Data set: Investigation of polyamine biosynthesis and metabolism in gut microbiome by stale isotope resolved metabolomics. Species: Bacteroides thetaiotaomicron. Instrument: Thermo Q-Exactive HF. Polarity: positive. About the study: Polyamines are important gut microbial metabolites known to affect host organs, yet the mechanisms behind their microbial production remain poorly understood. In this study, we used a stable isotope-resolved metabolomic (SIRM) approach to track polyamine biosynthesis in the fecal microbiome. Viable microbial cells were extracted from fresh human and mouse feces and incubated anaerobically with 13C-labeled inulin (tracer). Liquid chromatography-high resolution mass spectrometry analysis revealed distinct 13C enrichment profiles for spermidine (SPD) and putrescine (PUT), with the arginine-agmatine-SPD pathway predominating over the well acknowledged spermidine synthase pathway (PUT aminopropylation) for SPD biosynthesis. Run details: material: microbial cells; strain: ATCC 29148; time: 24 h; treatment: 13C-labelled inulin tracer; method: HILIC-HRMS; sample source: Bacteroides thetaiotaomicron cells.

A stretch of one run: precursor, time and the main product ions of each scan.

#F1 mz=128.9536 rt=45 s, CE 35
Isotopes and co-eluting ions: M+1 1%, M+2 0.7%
n mz abundance
1 57.9664 1
2 62.9825 13
3 88.1125 1
4 128.9537 100

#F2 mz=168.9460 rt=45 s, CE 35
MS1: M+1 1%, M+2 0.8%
n mz abundance
1 128.9536 100

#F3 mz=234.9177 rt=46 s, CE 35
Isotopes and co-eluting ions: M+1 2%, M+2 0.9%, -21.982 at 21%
n mz abundance
1 128.9536 100

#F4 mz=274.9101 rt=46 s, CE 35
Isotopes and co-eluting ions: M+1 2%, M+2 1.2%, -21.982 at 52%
n mz abundance
1 128.9536 100
2 234.9178 6

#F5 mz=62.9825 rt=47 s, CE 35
n mz abundance
1 52.6418 4
2 56.8708 3
3 62.9825 100

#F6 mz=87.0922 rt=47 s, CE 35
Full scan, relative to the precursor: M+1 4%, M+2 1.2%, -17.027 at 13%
n mz abundance
1 53.0394 8
2 70.0658 100
3 84.0049 4
4 87.0923 24

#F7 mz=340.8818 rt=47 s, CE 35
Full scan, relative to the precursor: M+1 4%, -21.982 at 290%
n mz abundance
1 128.9536 100
2 234.9178 11
3 340.8823 3

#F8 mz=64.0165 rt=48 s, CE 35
n mz abundance
1 51.1237 87
2 52.9603 100
3 56.2197 99
4 60.2764 89

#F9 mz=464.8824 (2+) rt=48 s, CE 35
n mz abundance
1 65.0210 2
2 65.0765 2
3 70.4775 2
4 74.0971 4
5 128.9536 94
6 149.0232 2
7 167.0551 3
8 223.0629 3
9 225.0434 4
10 234.9178 30
11 252.9285 3
12 299.0618 4
13 300.0627 2
14 340.8819 100
15 358.8928 22
16 359.0280 4
17 360.0278 3
18 429.0883 3

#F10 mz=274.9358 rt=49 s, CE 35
n mz abundance
1 128.9536 100
2 234.9178 6

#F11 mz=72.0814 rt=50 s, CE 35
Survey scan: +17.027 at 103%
n mz abundance
1 55.0550 71
2 56.0503 46
3 57.0581 36
4 58.0796 4
5 58.1346 3
6 58.1854 4
7 60.0352 4
8 60.0957 4
9 62.3950 4
10 62.4592 4
11 62.5381 4
12 65.1968 4
13 65.2306 4
14 65.9237 4
15 68.2637 4
16 72.0815 100

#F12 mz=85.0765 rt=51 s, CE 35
n mz abundance
1 56.0502 14
2 58.0660 26
3 68.0251 12
4 68.0500 19
5 85.0766 100

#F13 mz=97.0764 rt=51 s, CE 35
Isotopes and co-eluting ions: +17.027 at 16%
n mz abundance
1 56.0503 8
2 64.0209 4
3 64.9701 6
4 64.9818 3
5 65.0421 4
6 70.0659 4
7 80.0080 4
8 81.0453 8
9 97.0765 100

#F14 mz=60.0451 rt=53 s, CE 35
n mz abundance
1 52.7910 3
2 53.9793 2
3 53.9838 3
4 58.0547 2
5 60.0452 100

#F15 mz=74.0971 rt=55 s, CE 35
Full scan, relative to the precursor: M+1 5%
n mz abundance
1 56.0503 5
2 74.0971 100

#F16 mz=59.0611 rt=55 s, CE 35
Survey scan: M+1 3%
n mz abundance
1 58.0659 2
2 58.9522 1
3 59.0350 1
4 59.0612 100

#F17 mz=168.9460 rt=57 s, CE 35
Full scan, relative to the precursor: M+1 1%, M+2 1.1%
n mz abundance
1 128.9536 100

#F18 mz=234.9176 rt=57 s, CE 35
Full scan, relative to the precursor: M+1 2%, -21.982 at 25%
n mz abundance
1 128.9536 100

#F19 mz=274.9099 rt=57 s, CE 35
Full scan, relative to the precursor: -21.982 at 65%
n mz abundance
1 128.9536 100
2 234.9179 6

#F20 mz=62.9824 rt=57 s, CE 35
n mz abundance
1 60.0660 5
2 60.2855 6
3 60.3168 4
4 62.9825 100

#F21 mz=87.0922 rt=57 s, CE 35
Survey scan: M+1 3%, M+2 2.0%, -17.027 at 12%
n mz abundance
1 56.0503 6
2 65.0523 6
3 70.0659 100
4 87.0923 24

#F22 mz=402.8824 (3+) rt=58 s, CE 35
n mz abundance
1 99.8635 4
2 128.9538 70
3 129.0184 100
4 139.0026 21
5 154.8726 5
6 157.0134 49
7 185.0811 72
8 213.0754 4
9 217.0348 15
10 234.9177 19
11 259.1541 12
12 269.4662 4
13 340.8822 48
14 350.6743 4
15 358.8920 10
16 376.2156 4
17 669.3865 5
18 832.4885 5

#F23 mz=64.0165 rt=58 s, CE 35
n mz abundance
1 54.7492 97
2 55.9461 100

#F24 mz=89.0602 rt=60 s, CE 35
n mz abundance
1 55.0550 26
2 58.0084 11
3 67.9535 13
4 70.0659 100
5 71.0689 13
6 72.0451 99
7 72.0815 73
8 75.8869 11

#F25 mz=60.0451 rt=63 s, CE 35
n mz abundance
1 57.0023 2
2 60.0452 100

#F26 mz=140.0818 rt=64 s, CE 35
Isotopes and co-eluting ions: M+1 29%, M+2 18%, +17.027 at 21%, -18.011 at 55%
n mz abundance
1 55.0087 11
2 70.0658 11
3 99.0557 10
4 99.0919 14
5 112.0873 13
6 117.0915 10
7 122.0715 12
8 123.0554 20
9 140.0819 100

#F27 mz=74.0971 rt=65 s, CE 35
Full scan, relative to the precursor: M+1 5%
n mz abundance
1 56.0503 6
2 61.9133 1
3 65.0928 1
4 74.0971 100

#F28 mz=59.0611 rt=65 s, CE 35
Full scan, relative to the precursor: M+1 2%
n mz abundance
1 55.0622 1
2 59.0612 100

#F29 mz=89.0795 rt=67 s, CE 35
n mz abundance
1 50.0436 4
2 52.0429 4
3 55.0550 20
4 60.0211 4
5 64.9055 4
6 70.0659 47
7 71.0499 5
8 72.0451 93
9 72.0815 85
10 73.0482 4
11 89.0796 100

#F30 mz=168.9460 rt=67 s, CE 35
n mz abundance
1 128.9537 100
